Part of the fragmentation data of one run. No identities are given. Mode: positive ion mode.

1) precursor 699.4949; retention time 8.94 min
117.0925: 6
175.1394: 12
226.9581: 15
311.3112: 11
389.2618: 9
409.2766: 6
447.3034: 12
496.3459: 6
621.4308: 5
696.4687: 9
696.9727: 6
697.4767: 11
697.9918: 8
699.4969: 1000

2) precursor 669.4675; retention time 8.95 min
355.2870: 49
365.1436: 53
666.4552: 64
666.7668: 46
667.4598: 129
669.4699: 1000

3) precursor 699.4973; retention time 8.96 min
117.0942: 8
226.9598: 10
233.1810: 5
311.3045: 6
447.3046: 9
621.4380: 7
697.4771: 9
699.4970: 1000

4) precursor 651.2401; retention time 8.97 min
337.1145: 1000
338.1185: 219

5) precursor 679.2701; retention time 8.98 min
337.1147: 469
338.1146: 90
365.1462: 1000
366.1490: 257

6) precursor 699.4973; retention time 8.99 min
175.1383: 7
389.2619: 8
447.3060: 9
505.3510: 6
563.3916: 7
699.4965: 1000

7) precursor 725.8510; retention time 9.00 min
371.2541: 15
409.7778: 15
438.2984: 21
438.7993: 14
447.3074: 16
467.3229: 20
496.3514: 23
496.8427: 14
554.3846: 16
679.4736: 28
706.1734: 38
706.5044: 18
723.5287: 23
725.8530: 1000

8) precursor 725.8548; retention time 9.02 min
117.0944: 16
380.2567: 28
409.2809: 18
438.3055: 30
438.8076: 21
447.3088: 16
496.3481: 26
583.4035: 23
679.4865: 18
706.4998: 23
706.8391: 24
723.4293: 16
723.5247: 20
725.8532: 1000

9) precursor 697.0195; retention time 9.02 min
117.0933: 724
157.1083: 478
371.2495: 348
389.2654: 604
447.3056: 1000
505.3495: 502
563.3905: 614
564.4044: 443
621.4368: 353
664.4565: 502
679.4879: 348
693.4675: 420
694.4690: 667
695.4877: 445

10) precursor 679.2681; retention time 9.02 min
337.1151: 506
338.1196: 131
365.1467: 1000
366.1482: 214
677.4694: 53

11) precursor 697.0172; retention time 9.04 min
115.0782: 651
117.0931: 512
157.1084: 454
157.1265: 581
186.1283: 442
337.1174: 539
389.2568: 888
447.3025: 714
505.3492: 721
563.3981: 539
679.4797: 515
693.4711: 853
694.4834: 1000
695.4926: 461

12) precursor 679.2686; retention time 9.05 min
337.1142: 481
338.1189: 104
365.1456: 1000
366.1519: 217
677.4631: 137

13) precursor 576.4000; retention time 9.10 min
233.0820: 67
240.9232: 50
261.1158: 164
319.1873: 39
337.1147: 423
338.1174: 63
365.1408: 180
366.1481: 91
382.8518: 45
537.3253: 41
573.4008: 55
574.4116: 59
576.4002: 1000

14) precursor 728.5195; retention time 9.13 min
725.5184: 856
725.8514: 1000
726.1866: 697
726.5207: 318
726.8553: 137
728.5187: 696

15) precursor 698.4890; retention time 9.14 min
226.9576: 155
337.1163: 70
662.4714: 35
696.4761: 43
698.4891: 1000

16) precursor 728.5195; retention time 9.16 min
725.5179: 570
725.8530: 711
726.1879: 504
726.5211: 238
726.8581: 96
728.5179: 1000

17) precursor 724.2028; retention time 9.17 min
117.0942: 394
175.1383: 734
380.2585: 455
389.2624: 721
409.2794: 604
438.3032: 407
447.3062: 1000
467.3209: 571
496.3411: 673
505.3460: 695
525.3682: 457
563.3876: 504
621.4387: 427
679.4779: 686

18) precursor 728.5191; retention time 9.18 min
725.5173: 408
725.8526: 517
726.1872: 346
726.5209: 177
726.8550: 68
728.5188: 1000

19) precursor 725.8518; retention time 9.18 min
117.0933: 25
175.1386: 20
313.2064: 19
389.2630: 18
409.2741: 16
438.3032: 18
447.3038: 28
467.3276: 18
496.3434: 19
505.3463: 20
563.3901: 29
621.4316: 22
679.4798: 22
725.8517: 1000

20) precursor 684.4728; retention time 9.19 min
115.0797: 28
226.9485: 31
366.1482: 70
367.1537: 96
661.4644: 27
661.9695: 40
680.9653: 119
681.4518: 47
681.5366: 31
681.9698: 31
684.4741: 1000

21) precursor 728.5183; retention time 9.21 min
725.5174: 355
725.8525: 408
726.1870: 279
726.5201: 144
726.8571: 52
728.5184: 1000

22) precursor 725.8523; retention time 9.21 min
117.0929: 20
175.1384: 22
337.1145: 38
380.2566: 15
389.2607: 25
409.2762: 20
447.3046: 33
467.3228: 17
496.3442: 19
505.3440: 26
563.3931: 14
621.4319: 18
679.4800: 19
725.8517: 1000

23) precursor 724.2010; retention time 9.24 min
117.0936: 604
175.1398: 576
331.2178: 527
337.1154: 757
389.2628: 747
438.3012: 561
447.3038: 782
467.3214: 475
496.3380: 626
505.3535: 1000
525.3665: 498
563.3925: 688
621.4378: 652
679.4745: 488

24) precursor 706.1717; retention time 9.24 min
90.9785: 85
158.9697: 143
226.9575: 592
233.0853: 206
337.1120: 166
362.9364: 106
365.1475: 1000
366.1487: 281
495.3166: 155
702.4733: 163
702.9724: 316
703.4895: 228
703.9799: 106
706.1678: 897

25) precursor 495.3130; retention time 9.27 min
90.9781: 66
158.9690: 301
226.9546: 88
337.1117: 40
360.8540: 49
400.8560: 43
492.6729: 37
493.3388: 109
495.3115: 1000

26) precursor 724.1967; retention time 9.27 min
117.0938: 888
175.1375: 885
186.1299: 482
337.1124: 1000
389.2610: 963
409.2767: 542
438.3003: 654
447.3078: 622
467.3225: 870
496.3414: 780
505.3452: 903
563.3936: 654
621.4376: 583
679.4816: 486

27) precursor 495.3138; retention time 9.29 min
90.9792: 92
158.9689: 190
184.8978: 35
226.9573: 145
360.8517: 41
382.8423: 30
400.8624: 30
493.6754: 38
495.3129: 1000

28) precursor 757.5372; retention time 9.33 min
226.9531: 8
337.1126: 9
389.2568: 11
447.3060: 16
505.3397: 10
726.1833: 12
727.5136: 21
728.0128: 8
728.5224: 20
754.2827: 9
754.5350: 14
755.4700: 8
755.5774: 26
757.5386: 1000

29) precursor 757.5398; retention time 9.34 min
157.1080: 7
175.1394: 10
226.9583: 9
365.1486: 5
389.2636: 8
447.3057: 6
505.3468: 11
563.3892: 8
679.4787: 6
754.0120: 9
754.5315: 11
755.5003: 5
755.5594: 5
757.5383: 1000

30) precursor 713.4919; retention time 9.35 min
117.0940: 73
157.1302: 37
175.1371: 60
389.2667: 69
409.2752: 56
438.2972: 40
447.3048: 80
467.3243: 73
496.3398: 58
505.3545: 43
525.8727: 41
690.4956: 38
690.9891: 38
713.4936: 1000

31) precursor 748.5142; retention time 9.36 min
389.2665: 79
447.3055: 47
679.4798: 58
713.4891: 86
713.9984: 45
725.5174: 958
725.8513: 1000
726.1852: 713
726.5204: 345
726.8537: 161
727.1795: 77
744.8588: 55
745.2026: 51
745.5661: 53

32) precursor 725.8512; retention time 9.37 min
117.0935: 10
380.2591: 17
389.2616: 12
409.2797: 17
438.3002: 16
438.8007: 11
447.3077: 14
467.3224: 15
467.8201: 10
496.3398: 12
505.3441: 10
621.4335: 10
723.4105: 10
725.8513: 1000

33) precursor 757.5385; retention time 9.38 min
175.1387: 5
447.3056: 6
505.3471: 6
563.3922: 5
757.5385: 1000

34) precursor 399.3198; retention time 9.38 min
129.9902: 51
337.1101: 104
399.3195: 1000

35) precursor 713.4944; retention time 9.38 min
108.0892: 97
117.0944: 93
175.1389: 64
380.2507: 73
389.2610: 71
409.2801: 59
438.2979: 108
447.3068: 71
467.3211: 111
467.8198: 69
496.3475: 80
525.3705: 94
554.3915: 80
713.4924: 1000

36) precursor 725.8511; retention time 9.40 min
117.0929: 9
380.2544: 9
389.2590: 11
409.2785: 17
409.7802: 8
438.2994: 15
467.3218: 13
467.8229: 9
496.3460: 14
505.3456: 8
525.3622: 12
554.3882: 9
679.4784: 10
725.8512: 1000

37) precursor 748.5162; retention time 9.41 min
117.0949: 123
175.1367: 73
389.2594: 110
447.3038: 147
505.3481: 102
563.3914: 113
679.4783: 82
725.5172: 983
725.8524: 1000
726.1862: 714
726.5197: 322
726.8541: 126
744.8663: 77
745.5298: 78

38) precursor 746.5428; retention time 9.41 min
117.0934: 79
175.1390: 76
389.2628: 78
447.3033: 97
505.3465: 73
679.4891: 49
725.5151: 1000
725.8502: 912
726.1871: 589
726.5204: 406
726.8555: 162
744.2015: 58
744.5291: 80
744.8577: 67

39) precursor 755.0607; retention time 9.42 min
117.0939: 887
157.1060: 521
175.1387: 716
186.1299: 454
389.2593: 646
390.2625: 352
447.3057: 1000
505.3488: 990
563.3936: 700
621.4309: 536
679.4777: 721
737.5190: 478
751.5316: 393
753.5441: 376

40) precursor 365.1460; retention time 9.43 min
90.9788: 392
105.0379: 60
158.9683: 270
161.0234: 53
184.8944: 95
226.9559: 89
243.1047: 48
300.8914: 81
365.1464: 1000

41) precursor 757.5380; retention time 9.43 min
389.2583: 7
447.3033: 7
505.3472: 7
563.3937: 8
757.5383: 1000

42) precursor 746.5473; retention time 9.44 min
117.0949: 65
175.1365: 46
389.2617: 70
447.3062: 69
505.3473: 50
621.4332: 48
725.5175: 1000
725.8492: 937
726.1864: 668
726.5189: 281
726.8559: 153
744.1917: 63
744.5242: 63
744.8615: 75

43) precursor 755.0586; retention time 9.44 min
117.0937: 427
157.1088: 347
175.1371: 443
331.2209: 216
389.2608: 528
447.3040: 1000
505.3431: 640
563.3888: 429
621.4383: 374
679.4809: 359
737.5224: 531
751.5331: 358
752.4966: 263
753.5560: 335

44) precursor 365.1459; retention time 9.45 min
90.9784: 331
105.0370: 47
158.9680: 326
184.8927: 42
226.9589: 63
240.9241: 45
243.1046: 67
300.8929: 69
365.1465: 1000

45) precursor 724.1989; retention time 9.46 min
409.2758: 504
438.2996: 977
447.3017: 430
467.3166: 452
496.3414: 543
496.8526: 383
505.3465: 313
525.3621: 358
563.3870: 338
621.4343: 399
679.4787: 496
720.5033: 673
721.0029: 1000
721.5062: 720

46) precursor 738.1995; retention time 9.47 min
117.0938: 271
380.2539: 236
409.2779: 300
447.3064: 356
467.3218: 395
496.3433: 306
563.3914: 336
621.4416: 246
679.4742: 387
734.8527: 285
735.1821: 236
735.5071: 1000
736.0120: 831
736.5101: 489

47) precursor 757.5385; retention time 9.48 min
115.0793: 5
117.0938: 7
337.1128: 7
447.3047: 5
505.3509: 6
563.3910: 9
621.4271: 6
757.5393: 1000

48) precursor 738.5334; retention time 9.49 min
380.2603: 342
409.2770: 421
438.3022: 448
447.3066: 483
467.3236: 456
496.3466: 443
505.3425: 319
563.3969: 314
621.4362: 470
679.4766: 427
735.1829: 321
735.5093: 1000
736.0080: 685
736.5112: 485

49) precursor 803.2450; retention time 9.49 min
226.9559: 37
438.3004: 31
467.3216: 20
496.3407: 18
496.8459: 17
525.3697: 17
525.8746: 19
554.3931: 30
583.4105: 17
799.5524: 20
800.5762: 18
801.4903: 19
801.5643: 33
803.2429: 1000

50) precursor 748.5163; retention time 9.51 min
725.5164: 1000
725.8513: 949
726.1849: 683
726.5217: 339
726.8524: 130
727.1907: 47
744.8634: 94
745.2025: 109
745.5398: 80

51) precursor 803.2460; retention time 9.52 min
226.9588: 27
389.2582: 15
447.3081: 37
467.3148: 15
467.8203: 17
496.3426: 27
621.4434: 19
726.1750: 17
737.5151: 16
795.5630: 18
801.4913: 18
801.5754: 24
801.6293: 15
803.2418: 1000

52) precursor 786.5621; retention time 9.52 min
186.1290: 15
365.1443: 22
757.0329: 16
757.5398: 44
758.0432: 21
783.5522: 28
783.7947: 21
783.8859: 30
784.0471: 22
784.2255: 14
784.2852: 16
784.5569: 14
784.6176: 15
786.5604: 1000

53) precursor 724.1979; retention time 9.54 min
351.2338: 450
409.2792: 499
438.2971: 713
438.8008: 533
447.3045: 521
467.3228: 1000
467.8265: 470
496.3440: 591
505.3467: 442
525.3643: 572
525.8654: 397
621.4324: 439
679.4748: 462
721.0026: 721

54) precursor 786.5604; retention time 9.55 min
117.0947: 8
186.1311: 7
389.2612: 7
447.3060: 10
505.3443: 7
563.3881: 6
757.5504: 8
783.5458: 9
783.7913: 8
783.8996: 7
784.0438: 11
784.2277: 11
784.5631: 7
786.5603: 1000

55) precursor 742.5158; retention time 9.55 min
226.9560: 86
389.2606: 58
409.2765: 44
438.3002: 51
438.8036: 43
467.3222: 44
496.3449: 59
563.4002: 45
679.4826: 45
725.5181: 417
725.8525: 288
726.1864: 66
737.5172: 42
742.5157: 1000

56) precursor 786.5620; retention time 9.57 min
117.0946: 9
175.1358: 5
186.1290: 6
226.9590: 5
389.2606: 6
447.3045: 8
563.3889: 9
621.4401: 8
783.5545: 9
783.6108: 5
783.8943: 6
784.0426: 6
784.5554: 8
786.5600: 1000

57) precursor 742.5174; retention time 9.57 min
117.0941: 90
226.9604: 77
467.3237: 52
496.8473: 72
505.3518: 61
525.8585: 49
679.4803: 78
719.5110: 56
725.5175: 471
725.8482: 287
726.1810: 73
738.5192: 67
739.5095: 59
742.5156: 1000

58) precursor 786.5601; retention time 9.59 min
389.2614: 5
447.3058: 7
505.3455: 6
563.3923: 7
621.4298: 5
679.4746: 7
783.5443: 5
786.5602: 1000

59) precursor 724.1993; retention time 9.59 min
175.1368: 497
380.2586: 593
389.2638: 602
409.2773: 866
438.2987: 1000
438.8050: 425
447.3018: 717
467.3244: 973
467.8223: 493
496.3451: 961
505.3435: 447
525.3708: 805
621.4342: 556
679.4759: 769

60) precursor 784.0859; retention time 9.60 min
117.0946: 663
186.1283: 526
365.1463: 405
389.2613: 542
447.3017: 821
505.3466: 972
563.3888: 539
621.4326: 731
679.4733: 792
725.5187: 775
725.8475: 1000
726.1776: 566
726.5223: 434
737.5228: 625

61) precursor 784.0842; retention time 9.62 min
117.0946: 660
157.1094: 530
175.1392: 685
186.1303: 502
389.2619: 841
447.3012: 1000
505.3492: 901
563.3909: 671
621.4366: 543
679.4759: 906
725.5159: 558
725.8530: 801
726.1796: 714
737.5161: 550

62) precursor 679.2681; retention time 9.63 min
337.1130: 477
338.1169: 119
365.1453: 1000
366.1485: 261
677.4652: 46

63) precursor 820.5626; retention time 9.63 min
785.5524: 73
786.0550: 49
786.5613: 1000
787.0625: 861
787.5655: 455
788.0642: 190
802.9049: 44
803.2422: 62
803.5716: 45

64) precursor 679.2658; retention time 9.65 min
226.9559: 49
337.1146: 530
338.1178: 144
365.1453: 1000
366.1497: 194
677.4791: 51

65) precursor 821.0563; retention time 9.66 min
785.5555: 87
786.0546: 60
786.5608: 1000
787.0626: 783
787.5633: 359
788.0655: 192
788.5656: 47
802.9105: 104
803.2410: 97
803.5714: 55
817.5815: 75
817.9202: 46

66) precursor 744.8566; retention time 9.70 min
226.9571: 44
725.5161: 927
725.8505: 1000
726.1865: 598
726.5189: 262
726.8582: 85
744.8651: 341

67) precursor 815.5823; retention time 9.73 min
117.0956: 9
186.1293: 13
226.9566: 17
447.3142: 8
496.3436: 11
505.3472: 14
737.5162: 9
786.5598: 27
787.0598: 16
795.5688: 14
812.5672: 16
812.8167: 13
813.3169: 11
815.5831: 1000

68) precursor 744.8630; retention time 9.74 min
725.5162: 1000
725.8509: 865
726.1855: 511
726.5215: 293
726.8519: 104
741.5982: 47
743.2742: 55
744.8655: 520

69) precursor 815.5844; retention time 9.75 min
117.0930: 6
175.1373: 8
186.1271: 7
337.1136: 8
447.3044: 6
505.3483: 8
621.4271: 7
679.4797: 8
737.5231: 7
795.5569: 8
801.8148: 5
812.5612: 7
812.8218: 6
815.5829: 1000

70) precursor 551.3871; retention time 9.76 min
233.0907: 30
240.9236: 77
337.1169: 83
338.1176: 124
549.3977: 29
551.3846: 1000

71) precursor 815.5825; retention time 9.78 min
117.0944: 5
175.1387: 7
337.1157: 10
389.2609: 6
447.3067: 8
505.3459: 5
563.3874: 7
621.4362: 6
679.4791: 7
815.5825: 1000

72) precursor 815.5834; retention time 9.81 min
117.0952: 6
337.1143: 9
447.3039: 6
505.3489: 7
563.3918: 8
621.4312: 6
679.4768: 5
737.5205: 6
815.5828: 1000

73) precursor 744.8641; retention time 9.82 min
226.9559: 48
725.5187: 814
725.8530: 649
726.1872: 532
726.5223: 188
726.8496: 97
741.6039: 47
743.0212: 38
743.2899: 33
744.8646: 1000

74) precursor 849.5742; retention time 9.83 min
814.5716: 71
815.5828: 1000
816.0840: 973
816.5853: 515
817.0859: 246
817.5939: 60

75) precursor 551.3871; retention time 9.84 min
203.1189: 11
240.9235: 14
337.1123: 46
338.1189: 57
447.3025: 19
551.3846: 1000

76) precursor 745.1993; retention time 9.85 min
226.9581: 24
265.9682: 27
725.5180: 542
725.7571: 39
725.8508: 580
726.1871: 333
726.5220: 117
726.8560: 49
742.6000: 23
743.2783: 35
743.5183: 36
745.1987: 1000

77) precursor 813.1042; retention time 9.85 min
157.1075: 578
157.1277: 550
186.1281: 582
215.1520: 460
233.1846: 592
389.2650: 996
447.3036: 883
505.3481: 1000
563.3903: 982
621.4326: 832
622.4443: 544
679.4784: 901
737.5228: 638
795.5576: 890

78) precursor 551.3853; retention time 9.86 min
226.9576: 12
234.0844: 13
240.9263: 13
337.1142: 33
338.1190: 32
339.1241: 13
389.2485: 11
549.8658: 12
551.3866: 1000

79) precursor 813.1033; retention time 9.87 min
117.0946: 651
157.1061: 435
175.1373: 315
186.1279: 427
215.1533: 327
226.9580: 431
389.2607: 641
447.3051: 1000
505.3475: 761
506.3510: 390
563.3910: 754
621.4324: 633
679.4775: 545
737.5172: 500

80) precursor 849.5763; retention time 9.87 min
814.5674: 49
815.0793: 52
815.5816: 1000
816.0836: 915
816.5880: 495
817.0839: 171
817.5837: 55
846.1073: 44

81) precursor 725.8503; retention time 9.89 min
380.2565: 8
389.2595: 10
409.2777: 11
438.2987: 11
447.2990: 8
467.3231: 16
467.8233: 7
496.3418: 9
505.3474: 6
525.3632: 9
621.4374: 7
679.4764: 9
724.2582: 8
725.8502: 1000

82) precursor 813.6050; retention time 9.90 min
117.0918: 572
157.1058: 417
226.9575: 365
337.1152: 350
389.2592: 565
447.3029: 717
467.3212: 444
505.3501: 1000
563.3910: 558
621.4299: 762
622.4356: 419
679.4697: 989
737.5166: 735
795.5677: 404

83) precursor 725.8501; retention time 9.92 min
226.9566: 6
313.2099: 7
409.2825: 8
409.7829: 8
438.3025: 13
438.8016: 9
447.3033: 9
467.3170: 12
496.3400: 15
496.8509: 8
525.3619: 10
621.4330: 5
679.4734: 8
725.8500: 1000

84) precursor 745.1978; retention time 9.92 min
226.9585: 18
389.2598: 15
438.3039: 16
467.3231: 18
496.8400: 14
725.5181: 231
725.8495: 247
726.1909: 127
726.5193: 55
726.8459: 23
743.0219: 20
743.2720: 19
743.5155: 28
745.1976: 1000

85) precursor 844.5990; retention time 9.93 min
226.9572: 26
803.2390: 18
815.5812: 98
816.0854: 67
816.5877: 19
831.5802: 15
841.6008: 168
841.8047: 18
841.9377: 247
842.0808: 24
842.2704: 174
842.6006: 131
842.9362: 44
844.6027: 1000

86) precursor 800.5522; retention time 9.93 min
117.0941: 43
226.9569: 94
409.2738: 69
438.2946: 54
447.3044: 56
467.3247: 44
554.3939: 41
554.8901: 42
679.4709: 53
745.1949: 56
784.2944: 49
795.5668: 46
797.5632: 58
800.5565: 1000

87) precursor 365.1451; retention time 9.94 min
90.9784: 894
158.9685: 484
161.0212: 38
184.8940: 109
226.9586: 171
243.1028: 102
363.2189: 60
365.1449: 1000

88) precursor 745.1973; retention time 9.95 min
380.2597: 14
409.2802: 20
438.2979: 13
467.3253: 14
525.3698: 12
725.5148: 140
725.8513: 178
726.1875: 86
726.5183: 49
726.8529: 12
743.0206: 12
743.2719: 21
743.5153: 17
745.1986: 1000

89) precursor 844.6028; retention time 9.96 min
117.0959: 7
186.1319: 9
447.3037: 10
505.3455: 11
679.4790: 7
803.2378: 8
815.5798: 15
816.0876: 8
841.5989: 62
841.9376: 101
842.2716: 60
842.6006: 49
842.9426: 20
844.6016: 1000

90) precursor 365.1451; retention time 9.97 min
90.9788: 555
91.9838: 37
158.9677: 510
184.8932: 113
226.9569: 123
243.1016: 39
365.1451: 1000

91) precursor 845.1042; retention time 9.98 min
117.0938: 7
186.1286: 6
505.3507: 10
563.3899: 7
679.4705: 6
841.5981: 35
841.9384: 53
842.2752: 33
842.6011: 28
842.9412: 11
843.5956: 62
845.1044: 1000

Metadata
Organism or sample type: Homo sapiens
Acquired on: impact
Extract: methanol-water (1:1)
Method: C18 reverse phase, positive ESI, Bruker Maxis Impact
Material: feces
Clinical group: healthy
Data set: SEED Grants - - Fecal
